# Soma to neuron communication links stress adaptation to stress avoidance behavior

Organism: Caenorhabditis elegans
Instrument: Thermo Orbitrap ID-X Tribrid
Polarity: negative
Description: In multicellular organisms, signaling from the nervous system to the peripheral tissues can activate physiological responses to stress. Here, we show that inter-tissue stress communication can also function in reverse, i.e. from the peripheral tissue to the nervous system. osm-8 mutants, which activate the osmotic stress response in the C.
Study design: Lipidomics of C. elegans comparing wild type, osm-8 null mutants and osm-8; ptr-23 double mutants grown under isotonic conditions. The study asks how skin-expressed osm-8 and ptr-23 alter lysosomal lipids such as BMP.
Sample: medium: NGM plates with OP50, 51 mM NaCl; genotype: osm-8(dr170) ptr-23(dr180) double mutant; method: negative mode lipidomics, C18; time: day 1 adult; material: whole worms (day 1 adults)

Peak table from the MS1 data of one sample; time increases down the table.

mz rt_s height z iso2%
479.2494 485 4.6e4 - -
439.3788 487 2.8e5 1 -
906.5466 487 1.9e5 1 -
810.5281 487 1.1e5 1 -
505.3016 487 4.9e4 - -
735.4792 488 1.2e5 - -
391.2333 488 6.1e4 - -
281.1029 488 5.0e4 - -
784.4913 490 4.3e5 1 12
393.2982 490 2.5e5 - -
684.4605 490 7.1e4 - -
295.1186 490 6.6e4 - -
261.1705 490 5.9e4 - -
289.0927 490 4.9e4 - -
763.5597 491 1.2e5 - -
714.5070 491 8.5e4 - -
894.5469 491 7.5e4 - -
782.5336 493 6.1e4 - -
777.4703 494 2.7e5 1 -
683.4649 494 1.3e5 - -
780.5177 494 7.2e4 - -
821.5888 497 2.6e5 1 -
439.4152 497 2.3e5 1 -
920.5619 497 1.7e5 1 -
722.4755 497 1.7e5 1 -
766.5016 499 7.3e4 - -
778.5016 500 2.2e5 1 -
759.5985 500 1.5e5 - -
659.5250 500 8.9e4 - -
672.4601 500 8.1e4 - -
710.4756 500 5.7e4 - -
337.2361 500 4.8e4 - -
788.5225 502 2.4e5 1 -
759.4964 502 1.4e5 - -
695.4647 504 1.7e5 1 -
615.5199 504 7.3e4 - -
507.2444 504 6.9e4 - -
469.2438 504 4.8e4 - -
707.4649 505 3.2e5 1 -
750.5067 505 1.7e5 1 -
